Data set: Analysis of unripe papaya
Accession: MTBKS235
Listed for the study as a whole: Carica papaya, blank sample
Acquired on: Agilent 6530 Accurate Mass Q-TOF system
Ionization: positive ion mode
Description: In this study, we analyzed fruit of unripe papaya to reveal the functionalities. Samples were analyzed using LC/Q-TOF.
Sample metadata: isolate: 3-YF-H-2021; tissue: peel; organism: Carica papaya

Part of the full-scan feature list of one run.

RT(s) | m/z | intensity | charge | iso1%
1758 | 237.183 | 1.6e3 | - | -
1758 | 297.083 | 1.3e3 | - | -
1759 | 223.065 | 1.1e3 | - | -
1760 | 163.130 | 1.9e3 | - | -
1760 | 185.094 | 1.5e3 | - | -
1763 | 182.972 | 1.2e3 | - | -
1763 | 163.132 | 1.5e3 | - | -
1767 | 163.130 | 1.7e3 | - | -
1767 | 185.096 | 1.6e3 | - | -
1768 | 924.008 | 2.2e3 | - | -
1768 | 230.247 | 1.4e3 | - | -
1769 | 158.967 | 1.8e3 | - | -
1769 | 105.034 | 1.2e3 | - | -
1770 | 924.015 | 2.2e3 | - | -
1770 | 228.195 | 1.7e3 | - | -
1772 | 572.441 | 1.2e3 | - | -
1772 | 239.128 | 2.4e3 | - | -
1773 | 185.102 | 1.3e3 | - | -
1774 | 199.166 | 1.2e3 | - | -
1774 | 182.975 | 1.2e3 | - | -
1774 | 163.131 | 1.5e3 | - | -
1774 | 158.153 | 1.3e3 | - | -
1776 | 330.336 | 2.4e3 | - | -
1776 | 185.096 | 1.3e3 | - | -
1776 | 182.970 | 1.2e3 | - | -
1777 | 239.127 | 2.5e3 | - | -
1779 | 163.130 | 1.5e3 | - | -
1780 | 230.246 | 1.3e3 | - | -
1780 | 239.129 | 2.7e3 | - | -
1780 | 274.271 | 1.3e3 | - | -
1780 | 528.409 | 1.3e3 | - | -
1781 | 59.058 | 1.7e3 | - | -
1782 | 440.356 | 1.2e3 | - | -
1782 | 60.045 | 1.3e3 | - | -
1785 | 484.382 | 1.3e3 | - | -
1785 | 182.968 | 1.4e3 | - | -
1786 | 199.166 | 1.3e3 | - | -
1786 | 274.274 | 1.2e3 | - | -
1787 | 572.437 | 1.3e3 | - | -
1787 | 193.144 | 1.2e3 | - | -
1787 | 484.386 | 1.2e3 | - | -
1788 | 163.131 | 1.8e3 | - | -
1789 | 427.313 | 1.2e3 | - | -
1789 | 274.272 | 1.4e3 | - | -
1790 | 219.195 | 1.9e3 | - | -
1790 | 182.969 | 1.2e3 | - | -
1790 | 484.379 | 1.4e3 | - | -
1791 | 185.096 | 1.5e3 | - | -
1791 | 528.409 | 1.2e3 | - | -
1791 | 408.308 | 1.2e3 | - | -
1792 | 694.140 | 1.5e3 | - | -
1793 | 230.246 | 1.2e3 | - | -
1794 | 284.186 | 1.9e3 | - | -
1794 | 289.142 | 1.8e3 | - | -
1794 | 405.297 | 1.5e3 | - | -
1794 | 314.283 | 1.8e3 | - | -
1794 | 274.272 | 1.1e3 | - | -
1795 | 239.128 | 2.4e3 | - | -
1795 | 197.096 | 1.5e3 | - | -
1795 | 268.161 | 1.3e3 | - | -
1795 | 396.331 | 1.6e3 | - | -
1795 | 158.968 | 1.9e3 | - | -
1795 | 405.300 | 1.5e3 | - | -
1795 | 228.194 | 1.3e3 | - | -
1798 | 218.211 | 1.1e3 | - | -
1798 | 239.131 | 2.3e3 | - | -
1798 | 182.967 | 1.4e3 | - | -
1800 | 182.974 | 1.2e3 | - | -
1801 | 748.543 | 2.8e3 | 1 | 41
1802 | 158.081 | 1.5e3 | - | -
1802 | 304.299 | 1.4e3 | - | -
1802 | 182.968 | 1.2e3 | - | -
1802 | 239.129 | 3.0e3 | - | -
1803 | 440.356 | 1.7e3 | - | -
1804 | 705.514 | 1.4e3 | - | -
1806 | 158.965 | 1.7e3 | - | -
1806 | 352.305 | 1.2e3 | - | -
1807 | 274.273 | 1.2e3 | - | -
1808 | 185.098 | 1.5e3 | - | -
1809 | 408.306 | 1.2e3 | - | -
1810 | 230.247 | 1.4e3 | - | -
1811 | 103.956 | 1.2e3 | - | -
1812 | 440.359 | 1.3e3 | - | -
1813 | 239.131 | 2.7e3 | - | -
1813 | 247.228 | 1.4e3 | - | -
1813 | 662.494 | 1.9e3 | - | -
1813 | 643.461 | 1.2e3 | - | -
1814 | 158.968 | 1.7e3 | - | -
1814 | 182.967 | 1.3e3 | - | -
1814 | 229.143 | 1.8e3 | - | -
1815 | 163.131 | 1.7e3 | - | -
1815 | 158.153 | 1.2e3 | - | -
1816 | 228.195 | 1.8e3 | - | -
1817 | 694.133 | 1.2e3 | - | -
1818 | 230.245 | 1.7e3 | - | -
1818 | 528.408 | 1.7e3 | - | -
1818 | 158.967 | 1.6e3 | - | -
1818 | 694.141 | 1.4e3 | - | -
1819 | 704.510 | 1.3e3 | - | -
1820 | 618.469 | 2.0e3 | - | -
1821 | 630.476 | 1.2e3 | - | -
1821 | 185.097 | 1.7e3 | - | -
1821 | 599.435 | 1.4e3 | - | -
1822 | 396.334 | 1.4e3 | - | -
1822 | 274.274 | 1.2e3 | - | -
1823 | 534.361 | 1.3e3 | - | -
1824 | 230.248 | 1.4e3 | - | -
1824 | 182.966 | 1.4e3 | - | -
1825 | 924.014 | 2.1e3 | - | -
1825 | 408.311 | 1.2e3 | - | -
1826 | 408.308 | 1.2e3 | - | -
1826 | 274.271 | 1.1e3 | - | -
1826 | 555.410 | 1.8e3 | - | -
1826 | 630.477 | 1.5e3 | - | -
1829 | 617.461 | 1.7e3 | - | -
1829 | 207.173 | 2.7e3 | - | -
1829 | 660.488 | 2.1e3 | - | -
1830 | 218.209 | 1.2e3 | - | -
1832 | 158.081 | 1.9e3 | - | -
1832 | 226.214 | 1.4e3 | - | -
1833 | 530.415 | 2.3e3 | - | -
1833 | 511.383 | 2.5e3 | - | -
1833 | 694.139 | 1.4e3 | - | -
1834 | 485.383 | 1.4e3 | - | -
1834 | 228.197 | 1.4e3 | - | -
1836 | 402.356 | 2.7e3 | - | -
1836 | 182.970 | 1.2e3 | - | -
1836 | 267.169 | 1.3e3 | - | -
1837 | 279.231 | 1.8e3 | - | -
1837 | 586.451 | 2.0e3 | - | -
1837 | 228.194 | 1.5e3 | - | -
1838 | 163.131 | 1.7e3 | - | -
1838 | 185.096 | 1.8e3 | - | -
1838 | 279.229 | 1.7e3 | - | -
1839 | 408.308 | 1.5e3 | - | -
1840 | 261.108 | 2.8e3 | - | -
1840 | 218.210 | 1.2e3 | - | -
1840 | 185.100 | 1.2e3 | - | -
1841 | 498.396 | 1.3e3 | - | -
1842 | 163.133 | 1.6e3 | - | -
1844 | 442.366 | 1.2e3 | - | -
1844 | 542.425 | 2.3e3 | - | -
1845 | 274.273 | 1.4e3 | - | -
1845 | 442.363 | 2.1e3 | - | -
1846 | 185.096 | 1.9e3 | - | -
1847 | 163.130 | 1.8e3 | - | -
1847 | 230.246 | 1.7e3 | - | -
1848 | 694.141 | 1.5e3 | - | -
1848 | 228.195 | 1.9e3 | - | -
1848 | 274.274 | 1.2e3 | - | -
1850 | 185.100 | 1.5e3 | - | -
1850 | 158.152 | 1.2e3 | - | -
1851 | 408.306 | 1.3e3 | - | -
1851 | 231.194 | 1.3e3 | - | -
1851 | 102.089 | 1.2e3 | - | -
1851 | 586.450 | 1.3e3 | - | -
1852 | 239.132 | 2.4e3 | - | -
1853 | 158.153 | 1.3e3 | - | -
1853 | 398.336 | 1.6e3 | - | -
1853 | 498.399 | 2.7e3 | - | -
1853 | 158.966 | 1.4e3 | - | -
1854 | 380.310 | 1.8e3 | - | -
1854 | 401.288 | 1.6e3 | - | -
1854 | 230.249 | 1.2e3 | - | -
1857 | 158.969 | 1.2e3 | - | -
1858 | 185.097 | 1.4e3 | - | -
1859 | 102.091 | 1.3e3 | - | -
1859 | 274.271 | 1.6e3 | - | -
1860 | 182.963 | 1.5e3 | - | -
1860 | 158.966 | 1.3e3 | - | -
1860 | 230.246 | 1.8e3 | - | -
1860 | 163.131 | 1.6e3 | - | -
1860 | 218.210 | 1.2e3 | - | -
1860 | 357.261 | 1.7e3 | - | -
1860 | 182.968 | 1.3e3 | - | -
1860 | 158.969 | 1.2e3 | - | -
1861 | 313.235 | 2.3e3 | - | -
1861 | 924.015 | 2.2e3 | - | -
1862 | 292.256 | 2.6e3 | - | -
1862 | 230.244 | 1.1e3 | - | -
1863 | 248.228 | 1.3e3 | - | -
1863 | 269.208 | 2.1e3 | - | -
1864 | 107.071 | 1.3e3 | - | -
1864 | 228.198 | 1.5e3 | - | -
1865 | 269.209 | 3.0e3 | - | -
1866 | 248.230 | 2.0e3 | - | -
1866 | 228.194 | 1.5e3 | - | -
1867 | 182.967 | 1.2e3 | - | -
1867 | 441.360 | 1.5e3 | - | -
1867 | 248.229 | 1.3e3 | - | -
1867 | 185.095 | 1.8e3 | - | -
1868 | 228.198 | 1.5e3 | - | -
1868 | 193.145 | 1.1e3 | - | -
1869 | 182.964 | 1.5e3 | - | -
1869 | 158.967 | 1.6e3 | - | -
1870 | 193.149 | 1.2e3 | - | -
1870 | 218.211 | 1.2e3 | - | -
1873 | 372.346 | 1.1e3 | - | -
1874 | 228.195 | 1.6e3 | - | -
1874 | 185.096 | 1.4e3 | - | -
